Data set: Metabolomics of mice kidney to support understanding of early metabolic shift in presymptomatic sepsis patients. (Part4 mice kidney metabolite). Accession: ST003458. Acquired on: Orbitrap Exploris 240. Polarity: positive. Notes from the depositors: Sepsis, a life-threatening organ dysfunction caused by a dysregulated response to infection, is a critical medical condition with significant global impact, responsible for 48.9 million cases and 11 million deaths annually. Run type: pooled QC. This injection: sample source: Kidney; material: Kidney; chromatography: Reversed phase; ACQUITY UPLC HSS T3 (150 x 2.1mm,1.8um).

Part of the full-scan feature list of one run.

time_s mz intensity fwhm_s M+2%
421 519.600 6.0e5 3 -
421 709.017 5.5e5 3 -
421 302.207 5.2e5 4 -
421 902.292 4.6e5 3 -
421 324.190 4.5e5 3 -
421 709.089 4.4e5 3 -
421 557.284 3.7e5 5 -
421 736.399 3.6e5 3 -
421 827.436 3.4e5 3 -
421 844.966 3.0e5 3 -
421 831.347 2.7e5 3 -
421 627.350 1.8e6 3 -
421 391.201 1.2e6 3 -
421 390.740 1.1e6 2 -
421 772.383 9.8e5 3 -
421 113.060 8.8e5 3 -
421 423.275 7.5e5 3 -
421 227.212 6.7e5 3 -
421 760.824 5.7e5 3 -
421 760.622 5.2e5 3 -
421 340.163 4.8e5 3 -
421 789.434 3.4e5 4 -
422 625.896 1.9e6 3 -
422 783.435 1.8e6 4 -
422 627.551 1.3e6 4 -
422 626.949 1.3e6 4 -
422 413.183 1.2e6 3 -
422 823.687 9.5e5 3 -
422 824.438 8.5e5 3 -
422 585.372 7.2e5 3 -
422 627.751 7.1e5 4 -
422 747.421 6.5e5 2 -
422 563.809 5.5e5 3 -
422 522.793 5.2e5 3 -
422 762.415 5.0e5 5 -
422 789.181 4.4e5 3 -
422 522.625 3.6e5 3 -
422 317.125 3.5e5 5 -
423 823.937 1.8e6 3 -
423 629.752 1.4e6 3 -
423 299.140 1.4e6 3 -
423 364.223 1.3e6 3 -
423 736.865 1.3e6 3 -
423 630.354 1.1e6 4 -
423 662.823 7.8e5 3 -
423 445.287 7.6e5 3 -
423 659.551 7.4e5 3 -
423 659.351 6.3e5 3 -
423 386.205 6.2e5 3 -
423 659.751 5.7e5 3 -
423 525.128 5.5e5 3 -
423 829.435 4.4e5 7 -
423 441.308 4.1e5 3 -
423 636.091 3.3e5 3 -
423 785.758 3.3e5 3 -
423 750.767 3.3e5 3 -
423 636.342 2.8e5 3 -
423 629.953 1.8e6 4 -
423 630.153 1.5e6 4 -
423 786.939 1.5e6 3 -
423 967.518 1.3e6 3 -
423 967.267 1.2e6 3 -
423 203.121 1.2e6 3 -
423 774.216 9.7e5 3 -
423 774.015 9.4e5 3 -
423 187.090 7.7e5 3 -
423 630.554 7.3e5 3 -
423 968.018 6.7e5 3 -
423 111.117 6.1e5 3 -
423 967.016 6.0e5 3 -
423 774.616 5.3e5 3 -
423 69.070 4.7e5 3 -
423 773.817 3.7e5 3 -
423 213.110 3.5e5 3 -
423 792.935 3.0e5 3 -
423 524.961 2.9e5 3 -
423 398.208 2.8e5 3 -
424 774.415 9.7e5 3 -
424 342.238 7.0e5 3 -
424 741.413 5.2e5 3 -
424 673.232 3.2e5 3 -
424 953.010 3.0e5 4 -
425 311.143 2.1e6 3 -
425 683.048 7.7e5 3 -
425 683.215 6.9e5 3 -
425 819.856 6.4e5 3 -
425 676.881 6.4e5 3 -
425 677.131 4.8e5 3 -
425 820.057 4.5e5 4 -
425 697.415 4.0e5 3 -
425 325.222 3.9e5 5 -
425 378.239 3.4e5 5 -
425 721.233 2.0e6 3 -
425 865.278 1.6e6 3 -
425 721.067 1.5e6 3 -
425 443.323 1.3e6 3 -
425 865.480 1.2e6 3 -
425 588.322 1.2e6 3 -
425 721.567 1.2e6 3 -
425 865.078 1.1e6 3 -
425 376.225 9.7e5 5 -
425 903.431 8.4e5 3 -
425 865.678 7.7e5 3 -
425 819.656 7.6e5 3 -
425 683.643 7.2e5 3 -
425 602.623 7.1e5 3 -
425 720.899 6.3e5 3 -
425 864.877 3.9e5 3 -
425 790.051 3.8e5 3 -
425 953.263 3.7e5 4 -
425 856.120 2.9e5 3 -
425 723.569 2.4e5 3 -
426 845.867 2.1e6 3 -
426 769.152 2.0e6 3 -
426 769.060 1.7e6 3 -
426 449.276 1.5e6 3 -
426 838.926 1.5e6 3 -
426 845.765 1.3e6 3 -
426 768.970 1.2e6 3 -
426 769.517 1.2e6 3 -
426 846.467 1.0e6 3 -
426 756.421 8.7e5 3 -
426 551.959 8.7e5 3 -
426 506.830 8.6e5 3 -
426 616.388 8.3e5 3 -
426 705.224 7.8e5 4 -
426 705.140 6.9e5 3 -
426 489.315 6.7e5 3 -
426 939.852 6.6e5 3 -
426 769.607 5.9e5 4 -
426 839.429 5.9e5 3 -
426 770.610 5.7e5 3 -
426 705.058 5.6e5 3 -
426 771.150 5.4e5 3 -
426 664.330 5.0e5 3 -
426 768.880 4.9e5 5 -
426 770.969 4.2e5 3 -
426 770.700 4.2e5 4 -
426 723.401 4.0e5 3 -
426 434.785 4.0e5 3 -
426 762.610 3.8e5 3 -
426 789.851 3.4e5 3 -
426 819.254 3.3e5 3 -
426 769.698 2.9e5 3 -
426 604.371 2.5e5 3 -
427 824.962 1.8e6 3 -
427 769.426 1.7e6 3 -
427 825.213 1.7e6 3 -
427 86.096 1.5e6 5 -
427 771.447 1.4e6 3 -
427 812.941 1.2e6 3 -
427 837.975 1.1e6 3 -
427 670.380 9.6e5 3 -
427 471.258 8.1e5 3 -
427 670.581 7.9e5 3 -
427 837.723 7.9e5 3 -
427 511.328 7.5e5 3 -
427 939.740 7.5e5 4 -
427 88.021 7.4e5 3 -
427 442.248 7.0e5 3 -
427 705.307 6.8e5 3 -
427 784.688 6.3e5 3 -
427 848.165 5.1e5 3 -
427 782.444 4.4e5 4 -
427 847.569 4.1e5 3 -
427 939.628 4.0e5 3 -
427 186.112 3.9e5 3 -
427 706.391 3.5e5 3 -
427 167.107 3.4e5 26 -
427 835.439 3.4e5 4 -
427 838.471 3.3e5 3 -
427 971.022 1.7e6 3 -
427 970.771 1.5e6 3 -
427 777.218 1.3e6 3 -
427 819.964 1.1e6 3 -
427 820.214 8.3e5 3 -
427 748.050 8.0e5 3 -
427 784.939 7.2e5 4 -
427 629.083 7.2e5 2 -
427 656.372 6.2e5 3 -
427 620.009 5.9e5 3 -
427 838.108 5.5e5 3 -
427 656.573 5.2e5 3 -
427 647.516 4.9e5 3 -
427 796.445 4.4e5 3 -
427 701.388 3.0e5 3 -
428 146.118 2.1e6 5 -
428 777.018 1.8e6 3 -
428 776.818 1.6e6 3 -
428 852.694 1.5e6 3 -
428 852.944 1.4e6 3 -
428 698.908 1.2e6 3 -
428 777.420 9.3e5 7 -
428 539.379 9.2e5 2 -
428 970.520 8.6e5 3 -
428 776.618 8.3e5 3 -
428 752.677 8.1e5 3 -
428 533.341 7.9e5 3 -
428 466.274 7.1e5 3 -
428 838.774 7.1e5 3 -
